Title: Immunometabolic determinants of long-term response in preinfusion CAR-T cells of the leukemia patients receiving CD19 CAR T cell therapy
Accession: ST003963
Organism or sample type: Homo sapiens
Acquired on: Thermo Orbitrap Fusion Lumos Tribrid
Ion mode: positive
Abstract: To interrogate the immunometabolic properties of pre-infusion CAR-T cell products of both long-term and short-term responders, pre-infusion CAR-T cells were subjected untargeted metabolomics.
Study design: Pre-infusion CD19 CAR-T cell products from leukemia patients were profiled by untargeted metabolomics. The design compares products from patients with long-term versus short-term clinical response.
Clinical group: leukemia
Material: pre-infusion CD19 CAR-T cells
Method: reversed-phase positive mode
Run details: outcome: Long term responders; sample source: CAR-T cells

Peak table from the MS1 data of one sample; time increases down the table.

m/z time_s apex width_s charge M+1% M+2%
367.2458 509 2.1e5 3 - - -
721.5573 509 1.8e5 12 - - -
293.1747 510 2.4e5 4 - - -
140.0817 511 1.4e6 3 - - -
124.0523 511 1.1e6 7 - - -
122.0964 512 1.6e6 6 - - -
118.0862 512 1.3e6 19 - - -
178.2828 512 3.7e5 5 - - -
226.9517 512 2.7e5 10 - - -
526.2932 512 6.0e5 3 1 32 -
219.1955 512 2.0e5 2 - - -
139.9878 513 1.3e6 26 1 5 39
111.0201 513 1.0e6 8 - - -
123.0552 513 9.5e5 3 - - -
184.9857 513 6.2e5 57 - - -
195.9935 513 4.8e5 2 - - -
223.9885 513 4.7e5 28 - - -
100.5099 513 2.6e5 59 - - -
369.1827 514 6.0e5 3 1 21 -
111.0916 514 1.4e6 5 - - -
140.0817 514 1.2e6 2 - - -
126.1025 514 1.2e6 13 - - -
128.1182 514 8.2e5 3 - - -
325.2011 514 4.4e5 3 - - -
130.1338 515 2.4e5 4 - - -
360.3623 515 2.3e5 3 - - -
502.2932 515 1.3e6 3 1 30 -
361.2740 515 3.0e5 3 1 21 -
123.0552 516 7.8e5 2 - - -
131.1178 516 7.5e5 5 - - -
178.2828 516 5.9e5 4 - - -
156.9906 516 1.8e5 7 - - -
113.0708 517 1.1e6 5 - - -
163.0977 517 9.2e5 2 - - -
197.1034 517 4.1e5 2 - - -
167.0928 517 2.6e5 6 - - -
181.1086 517 2.4e5 3 - - -
121.0634 517 2.1e5 4 - - -
125.0823 517 1.8e5 3 - - -
122.0964 518 1.4e6 5 - - -
428.3737 518 8.1e5 3 1 35 -
327.0783 518 3.4e5 3 - - -
123.0802 519 2.5e5 6 - - -
111.0201 519 7.4e5 4 - - -
111.0916 520 1.2e6 5 - - -
139.9878 520 9.1e5 6 - - -
110.0712 521 8.2e5 5 - - -
126.1025 521 1.1e6 4 - - -
113.0708 521 7.1e5 5 - - -
502.2933 521 3.3e5 3 - - -
454.3895 521 1.9e5 3 - - -
122.0964 522 1.4e6 4 - - -
139.9878 522 8.2e5 8 - - -
528.3089 522 5.7e5 3 1 32 -
178.2836 522 4.8e5 4 - - -
123.0803 522 2.8e5 4 - - -
297.2427 523 7.8e5 4 1 17 -
279.2319 523 4.9e5 4 1 24 -
111.0201 523 6.8e5 4 - - -
544.3403 523 6.1e5 4 1 30 -
311.2219 523 2.4e5 3 - - -
223.1877 524 1.8e5 29 - - -
111.0916 525 1.5e6 6 1 9 -
123.0553 525 8.8e5 14 - - -
122.0713 525 7.9e5 7 - - -
131.1178 525 6.9e5 8 - - -
179.0928 525 5.7e5 6 - - -
136.0869 525 4.2e5 5 - - -
286.2562 525 3.6e5 8 - - -
138.1025 525 3.5e5 18 - - -
202.1085 525 3.3e5 6 - - -
161.0821 525 3.2e5 3 - - -
241.2128 525 2.5e5 18 - - -
121.0635 525 2.5e5 2 - - -
111.0201 526 6.8e5 2 - - -
200.2010 526 2.7e5 5 - - -
399.1936 526 2.2e5 2 - - -
282.2792 526 1.8e5 5 - - -
267.1721 528 5.5e5 3 - - -
126.1025 528 1.7e6 4 1 6 -
458.4207 528 1.4e6 5 1 30 -
140.0817 528 1.2e6 2 - - -
110.0712 528 1.2e6 4 - - -
128.1182 528 1.1e6 9 - - -
153.1135 528 7.8e5 17 - - -
131.1178 528 6.2e5 66 - - -
155.1291 528 5.4e5 8 - - -
113.1072 528 4.9e5 20 - - -
151.0978 528 4.9e5 17 - - -
109.0760 528 2.5e5 19 - - -
114.1025 528 2.3e5 6 - - -
178.2829 529 4.2e5 4 - - -
139.9878 529 1.1e6 6 - - -
111.0201 529 8.2e5 5 - - -
235.1695 529 6.3e5 4 1 18 -
493.3346 529 2.6e5 12 - - -
281.0512 529 2.0e5 4 - - -
122.0964 530 1.6e6 7 - - -
732.6107 530 8.8e5 13 - - -
605.5507 530 4.6e5 13 - - -
544.3402 530 3.7e5 3 - - -
525.1807 530 3.1e5 3 - - -
367.2458 530 2.3e5 3 - - -
244.1984 530 1.9e5 33 - - -
204.1382 530 9.5e5 4 1 15 -
241.1839 531 2.6e5 31 - - -
243.1950 531 1.2e6 33 - - -
787.6685 531 5.7e5 14 - - -
614.6435 531 3.1e5 50 - - -
243.2022 531 2.6e5 32 - - -
829.7447 531 2.5e5 17 - - -
241.2166 531 2.1e5 12 - - -
882.4916 531 2.0e5 10 - - -
504.3091 531 1.8e5 3 - - -
606.5542 532 2.5e5 10 - - -
530.2881 532 7.6e5 3 1 38 -
704.5785 532 4.8e5 20 1 52 -
123.0802 532 3.7e5 12 - - -
799.6429 532 3.1e5 9 - - -
708.5450 532 2.5e5 31 - - -
113.0708 533 1.6e6 2 - - -
111.0201 534 9.1e5 5 - - -
178.2857 534 6.6e5 5 - - -
812.6717 534 4.0e5 11 - - -
520.3401 534 3.3e5 5 1 27 -
163.0752 534 2.5e5 7 - - -
786.6555 534 2.4e5 11 - - -
802.7272 534 2.3e5 16 - - -
804.5528 534 2.0e5 10 - - -
528.3091 534 2.0e5 3 - - -
140.0817 535 1.6e6 4 - - -
111.0916 535 1.4e6 6 - - -
137.0821 535 3.5e5 4 - - -
733.6153 536 2.7e5 14 - - -
355.2248 536 2.2e5 2 - - -
298.2742 536 1.9e5 6 - - -
118.0862 536 1.2e6 2 - - -
394.3293 536 2.0e5 3 - - -
456.4049 537 2.4e5 2 - - -
112.0178 537 5.9e5 59 - - -
429.0890 537 3.2e5 3 - - -
214.2165 537 2.1e5 3 - - -
178.2858 538 6.5e5 6 - - -
757.5562 538 4.0e5 6 - - -
556.3038 538 3.4e5 2 - - -
123.0801 538 3.3e5 5 - - -
213.1669 538 3.2e5 30 - - -
243.2050 538 2.9e5 28 - - -
720.5900 538 2.7e5 10 - - -
676.5475 538 2.0e5 17 - - -
528.4111 538 2.0e5 5 - - -
139.9878 539 8.2e5 7 - - -
202.0882 539 2.3e5 16 - - -
123.0553 539 8.2e5 69 - - -
113.0708 540 1.6e6 5 - - -
277.1799 540 3.7e5 3 - - -
262.1439 540 2.9e5 3 - - -
484.3847 540 2.3e5 4 - - -
472.3400 541 1.6e6 2 1 28 -
828.7331 541 1.3e6 4 - - -
116.0525 541 1.3e6 3 - - -
701.5596 541 1.3e6 20 1 48 -
299.1620 541 1.1e6 2 - - -
703.5746 541 1.1e6 7 - - -
178.2830 541 9.1e5 8 - - -
754.5365 541 9.0e5 3 - - -
756.5517 541 8.3e5 3 1 54 -
421.2329 541 7.5e5 2 - - -
774.6011 541 7.4e5 4 - - -
763.5959 541 7.3e5 3 - - -
811.6692 541 7.2e5 7 - - -
785.6533 541 6.3e5 7 - - -
112.0868 541 6.0e5 2 - - -
627.5350 541 5.6e5 2 - - -
801.6846 541 5.6e5 4 - - -
759.6375 541 4.5e5 4 - - -
850.5955 541 4.4e5 9 - - -
728.5206 541 3.5e5 3 - - -
882.4917 541 3.4e5 2 - - -
184.0734 541 3.3e5 4 - - -
818.5906 541 3.1e5 3 - - -
457.3041 541 3.1e5 2 - - -
850.5536 541 2.7e5 2 - - -
856.7551 541 2.5e5 15 - - -
838.6842 541 2.1e5 8 - - -
730.5379 541 2.1e5 7 - - -
856.5831 541 2.1e5 7 - - -
725.5567 541 1.9e5 27 - - -
774.5632 541 4.1e5 3 1 41 -
440.3585 541 3.0e5 3 - - -
284.2406 541 2.1e5 5 - - -
126.1025 542 1.6e6 5 - - -
124.0523 542 7.6e5 16 - - -
129.1021 542 4.9e5 7 - - -
130.0974 542 2.6e5 9 - - -
488.3586 542 1.9e5 2 - - -
128.1181 543 1.0e6 6 - - -
355.2845 543 9.0e5 4 1 26 -
395.2770 543 7.9e5 4 1 21 -
396.3321 543 2.4e5 3 - - -
291.2532 544 1.9e5 3 - - -
454.2931 544 3.6e5 3 - - -
130.1338 544 2.3e5 7 - - -
572.3350 544 1.9e5 4 - - -
241.2128 544 1.8e5 7 - - -
258.2429 545 3.2e5 8 - - -
200.2010 545 2.0e5 5 - - -
126.1025 546 1.3e6 3 - - -
530.3245 546 4.6e5 3 - - -
202.0888 546 2.8e5 4 - - -
270.2511 546 2.3e5 3 - - -
394.3297 546 2.3e5 2 - - -
480.3088 546 2.1e5 4 - - -
125.0902 548 1.6e6 4 - - -
848.5775 548 4.5e5 6 1 52 -
755.5401 548 4.2e5 6 - - -
832.5832 548 3.8e5 6 - - -
753.5889 548 3.3e5 14 1 50 -
799.7081 548 2.7e5 3 - - -
323.2767 548 2.6e5 19 - - -
788.6726 548 2.6e5 6 - - -
851.5989 548 2.2e5 42 - - -
718.5748 548 2.1e5 7 - - -
347.2765 548 1.9e5 32 - - -
297.0826 548 4.8e5 4 - - -
389.1121 548 2.8e5 2 - - -
149.0234 549 5.7e5 5 - - -
279.1591 549 4.3e5 4 - - -
720.5539 550 3.6e5 23 - - -
357.2821 551 2.8e5 24 - - -
110.0712 551 1.1e6 7 1 7 -
178.2836 552 8.4e5 4 - - -
139.9878 552 7.1e5 15 - - -
395.2770 552 6.9e5 3 1 23 -
137.0821 552 4.4e5 11 - - -
197.1034 552 3.2e5 10 - - -
124.0891 552 2.6e5 2 - - -
202.0886 552 2.1e5 17 - - -
110.0711 553 9.1e5 2 - - -
800.5795 553 4.2e5 26 - - -
650.4397 553 4.1e5 10 1 39 -
835.6663 553 3.3e5 4 - - -
383.2978 553 2.8e5 24 - - -
837.6810 553 2.6e5 10 - - -
828.6048 553 2.3e5 19 - - -
833.5863 553 2.2e5 33 - - -
339.2715 554 1.6e6 29 - - -
368.4252 555 3.3e5 4 - - -
718.5379 555 1.8e5 18 - - -
723.5420 555 1.8e5 10 - - -
113.1072 555 7.7e5 75 - - -
480.3088 555 2.5e5 5 1 42 -
122.0713 556 1.7e6 7 - - -
128.1181 556 1.5e6 4 - - -
112.0868 556 1.4e6 12 - - -
136.0868 556 1.1e6 4 - - -
142.1338 556 2.2e5 3 - - -
405.3195 556 5.3e5 4 - - -
340.2745 556 3.5e5 29 - - -
416.3528 556 1.9e5 8 - - -
395.2770 557 1.5e6 3 1 24 -
355.2845 557 1.2e6 3 1 20 -
390.3217 557 2.5e5 3 - - -
373.2951 557 1.8e5 2 - - -
123.0791 557 4.2e5 9 - - -
125.0840 557 1.9e5 9 - - -
124.0920 557 1.9e5 8 - - -
630.4794 558 1.8e5 4 - - -
776.5795 561 6.4e5 2 1 59 -
124.0523 561 6.4e5 11 - - -
438.2981 561 5.8e5 5 - - -
341.2872 561 5.0e5 28 - - -
365.2871 561 4.0e5 31 1 27 -
353.2872 561 3.5e5 23 - - -
542.4268 561 3.3e5 3 - - -
546.4884 561 2.6e5 3 - - -
678.4770 561 1.9e5 4 - - -
834.6004 562 1.5e6 33 1 57 -
826.5954 562 1.4e6 30 1 48 -
812.6151 562 1.3e6 30 - - -
800.7109 562 8.2e5 27 - - -
830.7486 562 8.1e5 33 - - -
747.6101 562 5.2e5 19 - - -
775.6045 562 4.7e5 32 - - -
814.6296 562 4.5e5 19 - - -
827.7298 562 3.8e5 19 - - -
772.5848 562 3.3e5 10 - - -
498.4005 562 3.2e5 3 - - -
802.6879 562 2.8e5 15 - - -
747.5730 562 2.8e5 7 - - -
838.6307 562 2.6e5 19 - - -
634.4526 562 2.6e5 3 - - -
772.6217 562 2.5e5 31 - - -
856.5822 562 2.5e5 20 - - -
878.6991 562 2.2e5 3 - - -
796.6222 562 2.1e5 24 - - -
800.6154 562 1.9e5 7 1 65 -
833.6519 562 1.9e5 5 - - -
801.5827 562 2.3e5 9 - - -
114.1024 563 1.4e6 2 - - -
129.1021 563 1.4e6 2 - - -
127.0865 563 6.2e5 111 - - -
494.8122 563 5.6e5 3 - - -
169.1447 563 4.5e5 12 - - -
154.1338 563 3.4e5 3 - - -
181.1449 563 3.1e5 7 - - -
156.1131 563 2.9e5 3 - - -
155.0927 563 2.4e5 4 - - -
104.1069 563 2.3e5 5 - - -
139.1229 563 2.3e5 4 - - -
171.1240 563 2.2e5 4 - - -
196.1557 563 2.0e5 15 - - -
454.3743 563 2.0e5 5 - - -
748.5836 565 2.1e5 16 - - -
339.2896 565 2.9e5 3 - - -
746.6066 566 9.0e5 21 - - -
809.5871 566 8.7e5 38 - - -
807.5721 566 5.7e5 33 - - -
736.5764 566 5.0e5 32 - - -
804.5528 566 2.6e5 19 - - -
502.3742 566 2.1e5 3 - - -
451.3241 566 1.9e5 32 - - -
776.5784 567 4.9e5 4 - - -
270.2792 567 2.0e5 2 - - -
110.0712 567 1.6e6 3 - - -
126.1025 567 1.6e6 4 - - -
112.0868 567 1.4e6 2 - - -
825.5816 570 3.4e5 23 - - -
688.5212 570 1.9e5 5 - - -
480.3583 571 2.7e5 27 - - -
122.0713 572 1.4e6 6 - - -
136.0868 572 1.2e6 14 - - -
124.0523 572 5.8e5 5 - - -
600.4687 572 4.1e5 6 1 30 -
518.3221 572 3.5e5 9 - - -
522.3557 572 3.3e5 13 1 29 -
284.2405 572 2.5e5 6 - - -
818.6385 572 2.0e5 14 - - -
805.5567 572 1.9e5 31 - - -
302.2512 572 2.0e5 6 - - -
776.5780 574 5.8e5 4 - - -
123.0804 574 3.6e5 21 - - -
775.5670 574 1.9e5 7 - - -
123.0791 574 9.7e5 5 - - -
824.5778 574 6.5e5 19 - - -
121.0634 574 4.8e5 11 - - -
124.0918 574 2.2e5 5 - - -
556.4422 575 5.1e5 5 1 32 -
611.1852 575 2.6e5 18 - - -
176.1057 575 2.2e5 9 - - -
830.5676 575 1.9e5 24 - - -
808.5833 576 1.6e6 37 - - -
815.6993 576 1.3e6 21 1 54 14
468.3897 576 1.2e6 4 1 34 -
806.5686 576 1.2e6 26 - - -
479.3554 576 7.6e5 29 - - -
137.0821 576 7.4e5 12 - - -
813.6188 576 5.6e5 6 - - -
746.5690 576 5.2e5 43 - - -
836.6123 576 4.4e5 10 1 47 -
726.7915 576 3.3e5 19 - - -
796.5833 576 2.2e5 13 - - -
154.9902 576 1.9e5 10 - - -
424.3636 577 1.6e6 4 1 22 -
380.3372 577 1.0e6 4 1 21 -
512.4160 577 9.0e5 5 1 29 -
178.2836 577 7.5e5 4 - - -
509.3658 577 2.3e5 36 - - -
429.3191 577 2.0e5 4 - - -
744.5539 577 1.9e5 35 - - -
815.6335 577 1.8e5 39 - - -
239.1492 577 1.8e5 5 - - -
363.3107 577 3.2e5 4 - - -
178.2862 578 6.1e5 8 - - -
688.5208 578 2.7e5 3 - - -
124.0915 578 2.0e5 11 - - -
217.1196 578 1.7e6 3 - - -
138.1025 578 1.5e6 18 1 7 -
137.0821 578 1.1e6 6 - - -
140.1181 578 7.2e5 5 - - -
169.1083 578 5.5e5 5 - - -
152.1183 578 5.1e5 9 - - -
644.4947 578 3.6e5 3 - - -
336.3110 578 3.3e5 5 - - -
183.1242 578 2.8e5 5 - - -
193.1448 578 2.8e5 5 - - -
166.1338 578 2.5e5 5 - - -
245.1510 578 2.0e5 9 - - -
924.2706 578 1.8e5 8 - - -
428.3371 579 2.7e5 3 - - -
124.0911 580 2.1e5 10 - - -
556.4419 581 4.9e5 3 - - -
136.0868 581 1.4e6 8 1 13 -
268.1041 581 3.1e5 23 - - -
128.1181 582 1.6e6 4 - - -
281.0511 582 7.6e5 3 1 15 -
322.0779 582 6.4e5 3 - - -
480.1574 583 1.6e6 2 1 30 32
248.0590 583 1.1e6 3 - - -
512.4159 583 6.7e5 3 - - -
